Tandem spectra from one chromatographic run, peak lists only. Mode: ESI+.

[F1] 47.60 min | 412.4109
123.1039 11
146.1632 10
167.1242 15
301.2350 5
359.3714 12
366.3739 6
377.3751 100
384.4187 4
394.4066 93
395.3574 72

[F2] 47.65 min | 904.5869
227.2623 27
286.9242 32
495.3878 14
551.3455 100
644.5652 43
719.7054 13
817.5869 15
868.5231 11
886.8671 57
887.7298 26

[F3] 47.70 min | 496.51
123.1368 2
436.3987 12
439.3984 3
440.2000 14
441.2130 4
451.4169 4
460.4789 2
461.4487 5
478.4648 26
479.4422 100

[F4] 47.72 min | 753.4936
184.1421 14
309.3349 12
570.6954 12
612.6434 13
666.6482 13
693.4739 57
694.5522 100
695.5863 18
735.7276 23
736.5247 28

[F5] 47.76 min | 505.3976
242.2411 4
295.3057 5
379.3797 6
447.4915 13
449.2990 23
459.4903 5
469.4375 5
487.4265 100
488.4535 12
496.9946 4

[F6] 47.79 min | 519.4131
123.1588 7
151.1551 8
165.2021 4
363.2697 4
407.3608 4
463.3044 51
473.5784 5
483.6538 7
501.5409 100
502.4244 4

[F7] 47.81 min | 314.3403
283.2774 15
296.3613 100

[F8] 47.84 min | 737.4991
155.0103 5
184.0729 18
199.1689 8
211.0364 2
227.2000 95
228.2035 42
255.2313 100
256.2346 43
283.2622 6
284.2663 4

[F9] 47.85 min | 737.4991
184.1211 6
227.2114 84
228.1697 15
255.2023 100
256.2144 25
283.2845 10
475.3310 13
552.5319 10
661.6036 6
719.6274 9

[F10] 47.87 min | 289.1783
107.1369 55
123.1242 21
135.1633 29
175.2260 17
205.2528 80
219.2380 39
247.2998 26
261.2756 33
271.2549 100
272.1315 49

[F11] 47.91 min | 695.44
184.0728 36
479.2335 16
480.2417 16
527.2539 100
535.2953 36
536.3047 12
583.3164 64
591.3582 36
639.3772 17
647.4201 20

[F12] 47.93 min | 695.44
565.3430 4
583.3337 12
621.3990 7
639.3941 81
647.4547 100
661.4971 3
677.4398 9

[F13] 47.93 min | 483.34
183.1745 1
267.2676 2
329.1712 2
343.1869 1
427.1613 1
464.4824 1
483.3431 100

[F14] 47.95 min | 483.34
239.2171 8
267.2545 24
329.2732 12
343.2038 9
382.2949 9
427.2720 19
447.5255 9
464.4930 34
465.4504 59
466.4294 100

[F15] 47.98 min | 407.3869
95.0850 47
109.1008 82
113.0593 100
123.0802 34
123.1165 78
137.0958 38
137.1322 73
151.1478 59
155.1064 41
407.3841 40

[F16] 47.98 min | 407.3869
225.2090 24
239.2356 23
253.2664 23
267.2802 28
281.2596 28
295.2903 24
309.3090 23
323.3264 35
351.3813 18
389.4185 100

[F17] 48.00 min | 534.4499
309.3850 5
423.2555 7
474.4201 6
476.4033 13
479.1378 100
498.4388 10
516.4845 98
517.3799 25
526.2004 4
528.6103 5

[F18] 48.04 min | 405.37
251.2137 2
293.2548 100
294.2088 4
387.3645 17

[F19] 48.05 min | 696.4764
314.3409 16
384.4189 100
528.2561 24
529.2599 26
537.3035 22
568.3284 20
585.3225 29
593.3638 21
641.3835 15
649.4196 14

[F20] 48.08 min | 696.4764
323.3013 2
384.4016 5
641.3862 11
649.4763 16
679.6725 10
680.4760 100

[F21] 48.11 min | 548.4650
205.1587 8
210.1772 10
225.1907 6
227.2012 10
457.3777 29
492.4249 6
493.3032 54
512.4948 14
530.4901 100
531.3808 42

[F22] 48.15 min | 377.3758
97.1140 11
109.1037 13
123.1500 18
125.1563 9
149.1655 11
167.1430 40
191.1759 29
233.2433 10
319.3404 9
359.4282 100

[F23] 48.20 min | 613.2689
239.1957 36
340.0343 19
594.8030 3
596.2152 100

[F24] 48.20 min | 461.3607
85.0998 36
99.1075 39
113.0988 7
141.0769 70
148.9998 9
155.1479 58
289.1041 100
303.1657 57
307.1326 33
321.1545 24

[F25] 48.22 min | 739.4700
227.2630 51
255.2561 39
375.2734 32
475.3099 45
663.6091 49
679.7114 34
680.5502 34
683.3506 49
720.7391 33
721.6133 100

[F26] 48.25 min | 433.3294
85.0961 41
99.1013 19
127.0866 65
141.1270 72
149.0162 28
275.0817 100
289.0689 96
293.1720 33
307.2640 25
415.4414 60

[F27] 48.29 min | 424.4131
123.1243 3
282.3292 4
295.3321 3
340.4036 9
367.7175 3
369.1730 44
382.4681 7
388.4487 7
406.4936 100
407.4468 54

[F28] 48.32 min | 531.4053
111.0919 9
167.1370 4
185.1592 3
273.1812 42
291.1413 31
345.1862 100
363.2138 3
475.3135 6
512.4900 3
513.4303 63

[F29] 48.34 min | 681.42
439.2017 23
457.1724 28
481.2123 99
495.2647 25
512.2627 26
513.2332 100
535.2960 32
537.2748 86
569.2965 25
591.3581 31

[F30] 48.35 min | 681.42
569.3911 15
624.6091 11
625.4734 100
626.1616 2
647.5044 7

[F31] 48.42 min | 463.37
141.1362 38
155.1177 28
156.1726 21
290.1725 38
291.1734 34
304.2238 27
305.1946 36
351.1594 24
445.4134 100
446.2897 31

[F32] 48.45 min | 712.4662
146.9814 27
184.0728 30
199.1323 11
227.2003 8
309.2774 4
311.2921 5
528.4730 91
529.4768 100
652.4654 23
653.4691 28

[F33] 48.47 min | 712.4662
571.6000 3
652.4774 19
653.4808 23
695.4033 100

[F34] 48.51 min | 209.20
121.1483 2
149.0184 94
153.1600 3
163.1942 3
167.0553 49
173.1657 2
191.0423 100
191.9317 3

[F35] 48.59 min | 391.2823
113.1147 35
149.0032 100
167.0099 23
205.1999 2
261.0239 17
279.1820 87
335.2013 7
373.3827 19

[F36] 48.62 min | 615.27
239.2674 29
240.2690 9
340.0789 6
341.0851 2
341.9605 11
596.9099 8
598.1450 100

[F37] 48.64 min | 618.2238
309.2892 9
558.4500 8
559.4875 20
560.4814 17
561.5592 10
581.6408 14
582.7306 13
599.5026 100
600.5151 83
601.3270 17

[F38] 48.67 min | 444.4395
97.0777 20
99.0815 9
115.0320 100
125.1246 10
191.1278 11
192.1267 8
388.3463 7
409.3242 23
426.3081 15
427.3384 20

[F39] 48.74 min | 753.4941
184.0989 6
379.2090 9
569.4847 22
570.5350 17
612.8028 9
693.4823 80
694.4874 100
695.5046 14
735.7545 23
736.6325 16

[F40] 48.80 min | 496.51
367.3250 2
433.4675 4
439.2946 5
440.2354 15
441.2400 5
451.5143 2
460.5605 2
461.5230 5
478.5759 36
479.4342 100

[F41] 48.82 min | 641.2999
109.1010 7
123.1150 4
192.8452 4
340.0048 7
473.2782 10
529.3420 90
539.4419 5
585.4047 100
610.3691 4
621.9553 4

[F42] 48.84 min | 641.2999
267.3006 14
339.9967 4
529.2994 8
557.5776 4
583.6572 6
585.3647 100
596.5728 8
622.6625 8
623.5206 25
624.2131 29

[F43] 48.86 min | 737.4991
281.3306 62
283.2905 96
309.3303 80
475.3793 39
552.6082 77
596.4547 68
661.5916 94
678.6133 100
679.5816 44
719.9441 66

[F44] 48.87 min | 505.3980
123.1541 7
365.4435 5
431.4356 5
445.4683 6
447.4956 11
449.4207 42
459.5092 6
469.5430 9
487.4521 100
488.4071 10

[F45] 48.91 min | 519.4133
123.1436 5
193.1945 3
461.5343 6
463.4072 13
473.2693 5
476.5471 3
477.3287 10
483.5733 12
501.5013 100
502.4570 4

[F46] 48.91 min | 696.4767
363.1714 28
472.1953 23
527.2545 26
528.2573 69
536.3003 27
583.3184 25
584.3202 100
592.3615 32
640.3826 68
648.4268 21

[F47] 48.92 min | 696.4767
584.3685 4
622.4081 3
633.4143 4
639.4051 5
640.3848 37
648.4778 30
678.5900 6
679.4606 100
680.1960 3

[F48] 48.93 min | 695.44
184.0730 23
221.1533 15
363.1713 21
419.2340 21
527.2543 45
583.3174 92
591.3585 18
639.3795 100
647.4210 19
695.4421 37

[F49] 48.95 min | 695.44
419.1949 5
475.2814 5
565.2903 3
583.2733 13
621.3453 6
639.3539 100
647.4160 73
648.1349 2
677.4393 7

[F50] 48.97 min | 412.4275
301.3412 6
376.6667 2
384.3709 2
394.4346 100
395.4716 22

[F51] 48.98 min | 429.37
165.0908 6
173.0846 16
201.1179 100
202.1490 4
219.1758 10
341.0504 43
342.0237 9
359.0847 8
373.2943 17
411.4814 15

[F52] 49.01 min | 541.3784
373.1916 18
429.2543 87
485.3166 100
541.3787 4

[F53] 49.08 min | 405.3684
293.2263 100
294.2327 5
387.3414 17

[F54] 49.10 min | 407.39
225.1650 17
239.1936 17
253.2221 20
267.2339 23
281.2331 23
295.2314 25
309.3046 20
323.2984 26
337.2865 15
389.3794 100

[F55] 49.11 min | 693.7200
184.0444 48
185.0453 9
227.1682 7
228.1618 4
255.1896 8
256.2186 6
340.3483 16
354.3541 100
637.3724 5
675.6252 4

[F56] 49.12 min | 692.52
124.9994 3
184.0728 100
227.2000 11
255.2313 12

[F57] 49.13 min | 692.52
184.0674 100
227.2005 21
255.2571 26
283.3196 2
675.5879 3

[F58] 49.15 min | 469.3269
217.1419 34
267.2984 24
329.2599 58
385.3734 11
409.4031 11
413.3716 18
424.3709 12
450.5100 47
451.4536 100
452.4174 52

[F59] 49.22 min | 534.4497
264.2861 4
474.4674 10
476.5642 7
478.1740 12
479.3791 65
488.5743 6
498.5473 11
502.4823 5
516.5726 100
517.4612 46

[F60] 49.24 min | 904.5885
227.2237 25
309.3266 31
323.2927 41
613.1746 25
817.5765 43
845.7189 24
846.7613 27
869.5734 59
886.7705 81
887.7949 100

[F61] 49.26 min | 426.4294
114.0909 7
202.1071 8
308.3305 7
326.2683 11
366.3720 12
368.3509 7
378.4079 11
396.4185 100
408.4183 12
426.4293 34

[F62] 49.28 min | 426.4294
123.1225 3
340.3421 5
366.4122 42
370.3273 9
391.4004 17
396.4189 64
409.4135 100

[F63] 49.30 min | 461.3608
85.0981 34
99.0992 35
113.1149 8
141.0849 73
149.0142 11
155.1064 61
289.0715 100
303.1198 90
307.1725 33
321.1842 25

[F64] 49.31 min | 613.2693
239.2397 30
269.3196 2
327.3447 25
339.9895 15
556.4745 3
557.4213 7
594.6470 15
596.1099 100

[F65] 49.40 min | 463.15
123.1158 17
149.0223 17
149.0451 21
341.0172 35
342.0164 100
351.3216 34
359.0287 29
360.0276 93
430.0871 29
451.0341 13

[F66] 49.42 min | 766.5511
155.0105 9
184.0730 100
264.2657 5
266.2853 6
549.3143 6
567.3228 6
605.3730 17
625.5139 7
647.4232 12
661.4369 18

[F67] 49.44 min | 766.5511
375.1831 8
403.2900 10
581.6540 8
625.4734 43
647.5399 12
661.4692 5
679.4600 100
720.6022 6
748.6030 20
749.4938 47

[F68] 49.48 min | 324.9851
97.1321 8
123.1068 8
227.2317 8
269.2237 8
279.2278 9
280.2528 24
289.3361 20
293.2760 11
306.3734 18
307.2998 100

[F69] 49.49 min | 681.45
497.2709 5
550.3151 17
551.3177 38
553.3342 7
569.3292 8
606.3777 21
607.3801 100
625.3919 8
663.4429 94
681.4495 7

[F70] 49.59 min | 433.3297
99.1103 22
127.1107 79
141.1444 74
149.0504 45
275.1886 86
289.1397 100
293.3028 27
307.2293 34
345.0988 33
415.4387 80

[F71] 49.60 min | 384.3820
212.2370 3
247.2418 1
248.2449 1
326.3773 1
327.0772 1
328.0807 4
328.3219 1
354.3725 12
366.3745 2
384.3843 100

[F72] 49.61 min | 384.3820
212.2687 23
247.2048 19
248.2449 26
268.3105 11
296.3393 12
328.2639 68
338.3715 15
354.3768 95
356.3266 15
366.3677 100

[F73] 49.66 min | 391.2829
113.0830 32
123.1477 4
148.9707 100
167.0866 22
191.2323 3
261.0890 12
279.0990 90
289.3214 2
335.2128 5
373.3177 26

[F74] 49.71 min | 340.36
130.9913 1
276.0423 1
324.9856 6
340.3565 100

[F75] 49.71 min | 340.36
266.2910 9
325.0309 100

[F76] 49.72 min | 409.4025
95.0850 72
97.1007 77
109.1007 86
111.1164 68
123.1165 100
137.1322 47
149.1318 39
366.4083 39
367.2257 66
391.3907 48

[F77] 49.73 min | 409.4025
123.1182 7
269.1824 9
297.2251 7
311.3045 8
325.2738 10
353.4283 9
367.3055 17
373.3728 19
391.3604 100
392.3877 10

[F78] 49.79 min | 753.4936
146.9814 21
184.0729 100
277.9440 3
476.8310 4
547.4727 5
569.4551 9
570.4574 12
648.4193 5
649.4262 36
738.4489 4

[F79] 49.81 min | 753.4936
184.0826 33
569.5610 23
649.5310 20
680.5747 29
693.5005 79
694.5262 79
695.5382 16
706.6592 35
707.4996 100
735.6174 22

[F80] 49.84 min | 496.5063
300.3585 4
439.4349 12
440.2689 69
441.2863 10
451.5197 3
460.5346 5
461.4433 5
477.8636 4
478.5381 54
479.4577 100

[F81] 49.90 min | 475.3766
99.0928 21
141.1063 24
155.1449 19
289.1765 21
303.1783 23
307.1570 31
321.2820 26
335.2060 19
419.1859 100
457.4631 39

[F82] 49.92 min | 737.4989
184.0807 14
482.4776 12
483.3600 21
552.6201 71
678.4903 41
679.5588 100
707.2699 12
718.6500 17
719.6729 19
720.7790 16

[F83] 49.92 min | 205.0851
121.1002 83
135.1172 88
138.1184 65
205.0861 100

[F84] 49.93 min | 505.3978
323.3845 4
377.4623 5
445.5216 5
447.4915 5
449.3984 7
463.5128 5
469.4618 14
487.5182 100
488.5378 8
496.9221 6

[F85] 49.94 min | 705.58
124.9996 3
184.0730 100
185.0765 26
186.0773 10

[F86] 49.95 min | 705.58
184.0259 100
185.0272 28
186.0214 10
686.6338 4
687.5826 13

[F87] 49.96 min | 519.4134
377.4142 5
393.3517 6
432.4106 4
461.4551 4
463.3355 13
473.4645 6
475.5750 4
483.5675 5
501.4465 100
502.4568 5

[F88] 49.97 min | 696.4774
420.2436 2
623.4564 6
634.5018 7
640.6278 4
641.4322 26
647.5842 2
648.5508 4
649.4779 55
679.6095 14
680.4960 100

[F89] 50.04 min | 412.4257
282.3471 6
300.2933 54
301.2424 10
338.3807 7
356.2370 7
370.3534 5
384.4644 6
394.3971 100
395.3367 13
412.4224 43

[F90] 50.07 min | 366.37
170.1929 15
184.2190 18
198.2448 28
240.2441 89
268.3035 100
282.2833 95
296.2936 94
310.2912 91
324.3945 23
348.3903 46

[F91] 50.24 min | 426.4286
116.0702 3
123.1157 3
146.0804 4
266.2844 3
326.3764 3
378.4090 9
384.3824 46
396.4184 100
408.4181 30
426.4286 57

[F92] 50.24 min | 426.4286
146.0026 4
366.4235 5
378.4167 5
380.3676 7
384.4253 29
391.4325 6
394.4525 2
396.4430 56
409.3997 100
426.4308 14

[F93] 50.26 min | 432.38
149.0152 52
342.0742 19
343.0258 48
344.0271 100
345.0229 22
359.2982 8
361.1110 8
362.0358 17
414.4530 21
415.3258 19

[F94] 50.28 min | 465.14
123.1156 9
125.1015 3
140.1079 3
155.2035 3
352.3521 5
409.3899 7
419.4562 4
429.4750 5
447.4715 46
448.1076 100

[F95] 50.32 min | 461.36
99.1105 40
141.1104 76
149.0747 14
155.0905 55
194.9802 8
289.0668 100
303.1287 84
307.1833 33
321.2036 23
443.5084 10

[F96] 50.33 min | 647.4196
479.2332 6
535.2960 34
591.3587 53
647.4208 100

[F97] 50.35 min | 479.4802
109.0571 41
111.0590 29
123.0940 39
125.0857 35
151.1050 69
165.1357 27
193.1405 43
423.2488 100
443.4284 43
461.4686 97

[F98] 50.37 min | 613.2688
239.1940 16
339.9642 10
368.3443 12
442.4295 7
452.3884 11
482.4972 16
557.4374 8
594.5463 100
595.5780 69
596.2280 49

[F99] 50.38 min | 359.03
109.1004 92
121.1007 78
149.1316 88
180.1407 45
191.1792 100
263.1274 36
265.0249 94
313.0996 36
337.8862 41
341.3214 51

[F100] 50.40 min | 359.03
149.1226 34
163.1846 46
177.2165 52
191.2043 54
233.2227 24
275.2664 26
289.3401 40
303.2425 38
313.3624 23
341.3456 100

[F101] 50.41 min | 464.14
149.0441 26
239.1974 15
341.0216 15
342.0168 15
343.0153 100
351.3231 47
359.0238 15
360.0323 12
361.0245 71
431.0841 25

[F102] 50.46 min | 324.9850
137.0925 8
227.2294 8
241.2977 9
267.1202 25
269.2700 11
279.3102 9
280.2009 12
289.2680 17
306.3130 10
307.3319 100

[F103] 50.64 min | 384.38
212.2681 11
240.2716 10
254.2599 11
326.3880 7
328.3339 30
338.3215 13
354.4237 100
356.3441 13
366.4102 70
367.3754 7

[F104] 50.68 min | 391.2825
71.0930 14
113.1191 31
123.1440 3
149.0116 100
167.0983 23
191.1663 3
205.1685 2
261.2262 13
279.1122 90
373.4368 24

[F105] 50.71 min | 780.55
184.0827 100
647.4906 17
720.5847 4
721.6110 3
734.5726 16
762.5441 3

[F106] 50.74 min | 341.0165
324.9856 20
326.9675 1
341.0168 100

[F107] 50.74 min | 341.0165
97.0908 4
281.3377 4
283.3027 4
285.1437 6
295.3237 4
299.1061 4
322.3891 5
325.0263 100
326.0307 61
327.0520 6

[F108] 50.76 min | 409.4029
95.0849 85
97.1006 91
109.1008 90
111.1164 83
123.1164 100
135.1168 34
137.1320 50
149.1319 37
367.2258 35
391.3911 44

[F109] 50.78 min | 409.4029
241.2498 6
255.2218 7
283.3394 5
297.2911 7
311.2763 9
325.3384 8
353.3352 9
373.4316 12
391.4221 100
392.4326 8

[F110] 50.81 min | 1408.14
685.6058 2
686.5684 3
703.6307 81
704.6239 100
705.5881 36
717.6862 4
718.6898 4
886.6963 50
887.6831 74
888.6581 32

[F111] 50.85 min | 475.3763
99.0931 14
141.0829 20
169.1263 11
289.0990 25
303.1313 15
307.1671 15
317.1633 17
321.2347 10
419.2240 100
457.4443 17

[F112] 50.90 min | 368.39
228.2348 7
268.2938 9
284.2847 11
298.3513 7
312.2348 20
332.4018 8
340.3964 10
350.3643 100
351.3449 20
353.3290 7

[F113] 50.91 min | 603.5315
95.0850 36
97.1006 21
109.1007 26
121.1007 24
123.1164 13
135.1165 25
149.1320 15
247.2412 13
265.2516 36
603.5320 100

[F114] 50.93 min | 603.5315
135.0831 9
149.1570 8
247.2030 21
265.2573 100
321.2890 28
529.5707 18
545.5730 11
547.3480 21
585.5751 70
586.5142 11

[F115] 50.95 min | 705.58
184.0729 100
185.0764 26
186.0771 11

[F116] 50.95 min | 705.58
184.0204 100
185.0261 20
186.0352 11
687.5532 12

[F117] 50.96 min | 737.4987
184.1110 15
551.6442 4
552.6099 43
661.6086 7
677.5991 4
679.5377 100
680.7071 5
681.6520 5
719.7235 6
720.8630 4

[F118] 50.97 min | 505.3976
432.4973 6
445.4661 7
447.4926 6
449.3333 11
460.5003 3
469.5262 11
486.7018 6
487.5054 100
488.5219 26
496.9886 6

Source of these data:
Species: Homo sapiens
MS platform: LTQ Orbitrap Velos
Extract: MPLEx chloroform phase (lipids)
Time: 48 h
Treatment: icMERS-CoV infection
Material: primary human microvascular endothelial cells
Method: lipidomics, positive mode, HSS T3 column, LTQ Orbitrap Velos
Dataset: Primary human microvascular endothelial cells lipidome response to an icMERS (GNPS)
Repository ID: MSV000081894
